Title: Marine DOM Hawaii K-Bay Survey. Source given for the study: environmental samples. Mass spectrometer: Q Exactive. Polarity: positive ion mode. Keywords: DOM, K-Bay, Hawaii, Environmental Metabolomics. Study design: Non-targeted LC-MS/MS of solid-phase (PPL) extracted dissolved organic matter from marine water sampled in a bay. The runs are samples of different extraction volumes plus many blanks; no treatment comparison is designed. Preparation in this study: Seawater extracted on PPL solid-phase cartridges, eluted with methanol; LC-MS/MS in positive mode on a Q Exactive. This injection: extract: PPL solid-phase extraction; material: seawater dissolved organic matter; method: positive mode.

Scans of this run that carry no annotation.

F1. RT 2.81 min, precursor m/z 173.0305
# high, >25%
150.014, 122.019
# mid, 5-25%
132.004, 99.003

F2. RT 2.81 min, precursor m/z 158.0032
# high, >25%
125.003, 106.992, 97.008
# mid, 5-25%
153.956, 146.961, 135.945, 128.951, 78.997

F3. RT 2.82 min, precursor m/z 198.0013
# high, >25%
176.013, 174.985, 158.003, 125.003, 106.992
# mid, 5-25%
198.001, 97.008
# low, <5%
175.984

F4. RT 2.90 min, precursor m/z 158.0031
# high, >25%
125.003, 106.992, 97.008
# mid, 5-25%
153.956, 146.961, 135.945, 128.951, 78.997

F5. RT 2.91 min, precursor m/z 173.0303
# high, >25%
150.014, 122.019
# mid, 5-25%
146.060, 132.004, 114.091, 99.003
# low, <5%
151.018

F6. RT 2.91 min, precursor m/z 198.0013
# high, >25%
176.013, 174.985, 158.003, 125.003, 106.992
# mid, 5-25%
198.001, 97.008
# low, <5%
175.984

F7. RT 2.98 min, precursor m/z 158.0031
# high, >25%
125.003, 106.992, 97.008
# mid, 5-25%
153.956, 146.961, 135.945, 128.951, 78.997

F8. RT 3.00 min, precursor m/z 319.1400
# high, >25%
319.136
# mid, 5-25%
261.130
# low, <5%
267.882, 223.739, 215.089

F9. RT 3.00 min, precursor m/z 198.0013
# high, >25%
176.013, 174.985, 158.003, 125.003, 106.992
# mid, 5-25%
198.001, 97.008
# low, <5%
100.076

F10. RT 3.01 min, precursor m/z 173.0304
# high, >25%
150.014, 122.019
# mid, 5-25%
132.004, 99.003

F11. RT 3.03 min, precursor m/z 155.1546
# high, >25%
155.154, 131.974, 113.964
# mid, 5-25%
138.001, 111.080, 90.948
# low, <5%
108.958, 83.086

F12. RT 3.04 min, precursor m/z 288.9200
# high, >25%
266.927, 256.940, 220.935, 90.977
# mid, 5-25%
255.920, 237.908, 166.098, 124.087, 84.960
# low, <5%
181.800

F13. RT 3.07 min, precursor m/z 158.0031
# high, >25%
125.003, 106.992, 97.008
# mid, 5-25%
153.956, 146.961, 135.945, 128.951, 78.997

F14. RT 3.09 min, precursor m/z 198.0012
# high, >25%
176.013, 174.985, 158.003, 125.003, 106.992
# mid, 5-25%
198.001, 97.008

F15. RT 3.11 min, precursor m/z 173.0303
# high, >25%
150.014, 122.019
# mid, 5-25%
132.003, 99.003
# low, <5%
151.018

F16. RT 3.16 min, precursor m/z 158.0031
# high, >25%
125.002, 106.992, 97.008
# mid, 5-25%
146.961, 135.945, 128.951, 78.997
# low, <5%
153.956

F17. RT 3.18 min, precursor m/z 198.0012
# high, >25%
176.013, 174.985, 158.003, 125.003, 106.992
# mid, 5-25%
198.001, 97.008

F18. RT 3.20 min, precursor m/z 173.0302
# high, >25%
150.014, 122.019
# mid, 5-25%
132.004, 99.003

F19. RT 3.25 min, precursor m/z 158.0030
# high, >25%
125.003, 106.992, 97.008
# mid, 5-25%
146.961, 135.945, 128.951, 78.997
# low, <5%
153.956

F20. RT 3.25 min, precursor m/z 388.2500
# high, >25%
371.229, 177.112, 133.086, 89.060
# mid, 5-25%
388.249, 353.122, 307.116, 289.107, 289.019

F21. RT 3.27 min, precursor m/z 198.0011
# high, >25%
176.013, 174.985, 158.003, 125.003, 106.992
# mid, 5-25%
198.001, 97.008

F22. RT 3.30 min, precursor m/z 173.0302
# high, >25%
150.014, 122.019
# mid, 5-25%
132.004, 99.003
# low, <5%
151.018

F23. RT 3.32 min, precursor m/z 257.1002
# high, >25%
257.099, 234.952
# mid, 5-25%
252.962, 140.067

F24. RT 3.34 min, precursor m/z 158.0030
# high, >25%
125.002, 106.992, 97.008
# mid, 5-25%
153.956, 146.961, 135.945, 128.951, 78.997

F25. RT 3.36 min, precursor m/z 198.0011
# high, >25%
176.013, 174.985, 158.003, 125.003, 106.992
# mid, 5-25%
198.001, 97.008

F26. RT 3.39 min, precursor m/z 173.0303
# high, >25%
150.014, 122.019
# mid, 5-25%
132.004, 99.003
# low, <5%
151.018

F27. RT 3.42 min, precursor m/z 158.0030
# high, >25%
125.002, 106.992, 97.008
# mid, 5-25%
146.961, 135.945, 128.951, 78.997
# low, <5%
153.956

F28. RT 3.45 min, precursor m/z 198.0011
# high, >25%
176.013, 174.985, 158.003, 125.003, 106.992
# mid, 5-25%
198.001, 97.008

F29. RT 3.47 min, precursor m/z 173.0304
# high, >25%
150.014, 122.019
# mid, 5-25%
132.004, 99.003

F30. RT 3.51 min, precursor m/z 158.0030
# high, >25%
125.002, 106.992, 97.008
# mid, 5-25%
146.961, 135.945, 128.951, 78.997
# low, <5%
153.956

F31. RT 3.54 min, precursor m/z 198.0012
# high, >25%
176.013, 174.985, 158.003, 125.002, 106.992
# mid, 5-25%
198.001, 97.008

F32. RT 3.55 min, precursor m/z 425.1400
# high, >25%
425.142
# mid, 5-25%
409.155, 407.134, 391.142, 373.128, 344.111, 306.210, 299.125, 269.114, 184.963, 143.823, 90.977

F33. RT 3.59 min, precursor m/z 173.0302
# high, >25%
150.014, 122.019
# mid, 5-25%
132.004, 99.003

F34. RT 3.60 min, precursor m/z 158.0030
# high, >25%
125.002, 106.992, 97.008
# mid, 5-25%
146.961, 135.945, 128.951, 78.997
# low, <5%
153.956

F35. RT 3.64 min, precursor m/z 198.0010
# high, >25%
176.013, 174.985, 158.003, 125.003, 106.992
# mid, 5-25%
198.001, 97.008

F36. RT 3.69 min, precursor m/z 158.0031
# high, >25%
125.003, 106.992, 97.008
# mid, 5-25%
146.961, 135.945, 128.951, 78.997
# low, <5%
153.956

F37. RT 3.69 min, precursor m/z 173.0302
# high, >25%
150.014, 122.019
# mid, 5-25%
132.004, 99.003
# low, <5%
151.018

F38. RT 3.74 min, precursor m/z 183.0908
# high, >25%
183.092, 131.974, 113.964
# mid, 5-25%
159.969, 141.958, 124.076, 90.948
# low, <5%
160.917, 123.080

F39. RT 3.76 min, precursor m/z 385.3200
# high, >25%
341.263, 340.259, 322.248
# mid, 5-25%
351.144, 351.106, 323.251, 305.104, 227.176, 209.165, 114.091, 96.081
# low, <5%
305.139, 287.126, 232.928

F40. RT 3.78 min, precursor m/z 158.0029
# high, >25%
125.003, 106.992, 97.008
# mid, 5-25%
146.961, 135.945, 128.951, 78.997
# low, <5%
153.956

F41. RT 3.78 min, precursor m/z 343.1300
# high, >25%
343.131
# low, <5%
309.134, 291.124, 263.091, 213.067, 203.070, 127.153, 89.060, 87.044

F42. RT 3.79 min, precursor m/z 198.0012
# high, >25%
176.013, 174.985, 158.003, 125.003, 106.992
# mid, 5-25%
198.001, 97.008

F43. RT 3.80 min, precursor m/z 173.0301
# high, >25%
150.014, 122.019
# mid, 5-25%
151.018, 132.004, 99.003

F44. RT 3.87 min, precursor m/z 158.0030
# high, >25%
125.002, 106.992, 97.008
# mid, 5-25%
146.961, 135.945, 128.951, 78.997
# low, <5%
153.956

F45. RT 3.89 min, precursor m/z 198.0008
# high, >25%
176.013, 174.985, 158.003, 125.003, 106.992
# mid, 5-25%
198.001, 97.008

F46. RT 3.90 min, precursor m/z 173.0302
# high, >25%
150.014, 122.019
# mid, 5-25%
132.004, 99.003

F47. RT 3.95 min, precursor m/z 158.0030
# high, >25%
125.002, 106.992, 97.008
# mid, 5-25%
146.961, 135.945, 128.951, 78.997
# low, <5%
153.956

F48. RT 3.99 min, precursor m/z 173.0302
# high, >25%
150.014, 122.019
# mid, 5-25%
132.004, 99.003
# low, <5%
151.018

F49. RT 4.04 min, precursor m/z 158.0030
# high, >25%
125.003, 106.992, 97.008
# mid, 5-25%
146.961, 135.945, 128.951, 78.997
# low, <5%
153.956

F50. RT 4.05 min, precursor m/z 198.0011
# high, >25%
176.013, 174.985, 158.003, 125.003, 106.992
# mid, 5-25%
198.001, 97.008

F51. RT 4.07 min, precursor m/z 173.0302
# high, >25%
150.014, 122.019
# mid, 5-25%
132.004, 99.003
# low, <5%
151.018, 110.104

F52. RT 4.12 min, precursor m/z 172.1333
# high, >25%
150.014, 148.977, 122.019, 109.101
# mid, 5-25%
155.106, 132.004, 130.966, 125.961, 107.950, 99.003
# low, <5%
110.105

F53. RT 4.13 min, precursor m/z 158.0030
# high, >25%
125.002, 106.992, 97.008
# mid, 5-25%
146.961, 135.945, 128.951, 78.997
# low, <5%
153.956

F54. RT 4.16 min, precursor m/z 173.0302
# high, >25%
150.014, 122.019
# mid, 5-25%
132.004, 99.003
# low, <5%
151.018, 110.104

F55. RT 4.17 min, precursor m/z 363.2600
# high, >25%
363.265
# mid, 5-25%
149.023
# low, <5%
345.137, 317.136, 303.132, 153.015

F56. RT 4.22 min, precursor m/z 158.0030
# high, >25%
125.003, 106.992, 97.008
# mid, 5-25%
146.961, 128.951, 78.997
# low, <5%
153.956, 135.945

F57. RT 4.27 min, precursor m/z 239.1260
# high, >25%
239.125
# mid, 5-25%
222.112, 221.116, 216.968, 216.012, 199.094, 198.001, 193.122, 172.133, 141.038, 139.075, 105.070, 104.071, 89.060

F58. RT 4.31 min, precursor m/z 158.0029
# high, >25%
125.003, 106.992, 97.008
# mid, 5-25%
146.961, 135.945, 128.951, 78.997
# low, <5%
153.956

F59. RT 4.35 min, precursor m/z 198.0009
# high, >25%
176.013, 174.985, 158.003, 125.002, 106.992
# mid, 5-25%
198.001, 97.008

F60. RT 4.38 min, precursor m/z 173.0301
# high, >25%
150.014, 122.019
# mid, 5-25%
132.004, 99.003

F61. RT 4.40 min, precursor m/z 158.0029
# high, >25%
125.003, 106.992, 97.008
# mid, 5-25%
146.961, 128.951, 78.997
# low, <5%
153.956, 135.945

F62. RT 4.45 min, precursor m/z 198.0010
# high, >25%
176.013, 174.985, 158.003, 125.003, 106.992
# mid, 5-25%
198.001, 97.008

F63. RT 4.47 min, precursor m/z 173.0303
# high, >25%
150.014, 122.019
# mid, 5-25%
132.004, 99.003
# low, <5%
151.018

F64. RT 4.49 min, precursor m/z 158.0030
# high, >25%
125.003, 106.992, 97.008
# mid, 5-25%
146.961, 128.951, 78.997
# low, <5%
135.945

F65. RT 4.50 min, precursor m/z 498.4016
# high, >25%
454.348, 453.343, 435.333
# mid, 5-25%
436.337, 322.249, 209.165, 114.091
# low, <5%
323.247, 276.205, 226.191, 150.185, 96.081

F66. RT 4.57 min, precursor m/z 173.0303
# high, >25%
150.014, 122.019
# mid, 5-25%
132.004, 99.003
# low, <5%
151.018

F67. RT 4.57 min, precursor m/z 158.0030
# high, >25%
125.002, 106.992, 97.008
# mid, 5-25%
146.961, 128.951, 78.997
# low, <5%
153.956, 135.945

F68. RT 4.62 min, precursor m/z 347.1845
# high, >25%
347.182
# low, <5%
307.118, 285.144, 218.078, 217.125, 195.117, 159.118

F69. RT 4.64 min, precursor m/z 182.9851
# high, >25%
131.974, 113.964
# mid, 5-25%
159.969, 155.070, 141.959, 140.047, 123.080, 123.044, 95.049, 90.948
# low, <5%
165.091, 160.917

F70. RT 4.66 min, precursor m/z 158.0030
# high, >25%
125.003, 106.992, 97.008
# mid, 5-25%
146.961, 128.951, 78.997
# low, <5%
135.945

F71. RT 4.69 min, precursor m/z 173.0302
# high, >25%
150.014, 122.019
# mid, 5-25%
132.004, 99.003
# low, <5%
151.018

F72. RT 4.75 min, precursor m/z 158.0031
# high, >25%
125.003, 106.992, 97.008
# mid, 5-25%
146.961, 128.951, 78.997
# low, <5%
153.956, 135.945

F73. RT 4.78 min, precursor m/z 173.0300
# high, >25%
150.014, 122.019
# mid, 5-25%
132.004, 99.003
# low, <5%
151.018

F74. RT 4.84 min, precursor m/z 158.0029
# high, >25%
125.003, 106.992, 97.008
# mid, 5-25%
146.961, 128.951, 78.997
# low, <5%
153.956, 135.945

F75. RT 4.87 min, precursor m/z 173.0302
# high, >25%
150.014, 122.019
# mid, 5-25%
132.004, 99.003
# low, <5%
151.018

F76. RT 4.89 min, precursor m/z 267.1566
# high, >25%
267.156
# mid, 5-25%
244.935
# low, <5%
251.165, 249.110, 221.907, 221.118, 220.905, 203.107, 159.117, 153.177, 147.994, 136.061, 135.079, 133.102

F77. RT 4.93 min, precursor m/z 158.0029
# high, >25%
125.003, 106.992, 97.008
# mid, 5-25%
146.961, 128.951, 78.997
# low, <5%
135.945

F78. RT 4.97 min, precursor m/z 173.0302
# high, >25%
150.014, 122.019
# mid, 5-25%
132.004, 99.003
# low, <5%
151.018

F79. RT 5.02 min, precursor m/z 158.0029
# high, >25%
125.003, 106.992, 97.008
# mid, 5-25%
146.961, 128.951, 78.997
# low, <5%
135.945

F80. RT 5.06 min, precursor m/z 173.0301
# high, >25%
150.014, 122.019
# mid, 5-25%
132.004, 99.003
# low, <5%
151.018

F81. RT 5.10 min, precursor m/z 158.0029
# high, >25%
125.003, 106.992, 97.008
# mid, 5-25%
146.961, 128.951, 78.997
# low, <5%
135.945

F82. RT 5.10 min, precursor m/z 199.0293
# high, >25%
176.013, 158.003, 146.961, 128.951, 125.003, 106.992
# mid, 5-25%
176.981, 158.961, 153.956, 135.945, 97.008, 88.968
# low, <5%
125.961

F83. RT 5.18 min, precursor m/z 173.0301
# high, >25%
150.014, 122.019
# mid, 5-25%
132.004, 99.003
# low, <5%
151.018

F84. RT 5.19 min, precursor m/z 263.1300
# high, >25%
241.104, 173.006
# mid, 5-25%
254.751, 232.006, 222.960, 217.121, 210.094, 205.084, 205.050, 187.076, 160.848, 119.085, 90.976

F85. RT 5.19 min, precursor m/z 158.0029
# high, >25%
125.002, 106.992, 97.008
# mid, 5-25%
146.961, 128.951, 78.997
# low, <5%
135.945

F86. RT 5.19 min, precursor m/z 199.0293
# high, >25%
176.013, 158.003, 146.961, 128.951, 125.003, 106.992
# mid, 5-25%
158.961, 153.956, 135.945, 97.008, 88.969
# low, <5%
176.981, 125.961

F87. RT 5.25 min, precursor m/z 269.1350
# high, >25%
269.135, 252.138
# mid, 5-25%
253.142, 194.911, 105.070
# low, <5%
105.927, 80.998, 76.044

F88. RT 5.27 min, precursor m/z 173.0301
# high, >25%
150.014, 122.019
# mid, 5-25%
132.004, 99.003

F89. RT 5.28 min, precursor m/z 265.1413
# high, >25%
265.141, 175.001
# mid, 5-25%
247.131, 243.101, 237.909, 230.176, 207.099
# low, <5%
248.247, 248.096, 205.083

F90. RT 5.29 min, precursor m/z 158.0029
# high, >25%
125.002, 106.992, 97.008
# mid, 5-25%
146.961, 128.951, 78.997
# low, <5%
135.945

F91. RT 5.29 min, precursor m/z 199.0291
# high, >25%
176.013, 158.003, 146.961, 128.951, 125.003, 106.992
# mid, 5-25%
176.981, 158.961, 153.956, 135.945, 97.008, 88.968
# low, <5%
125.961
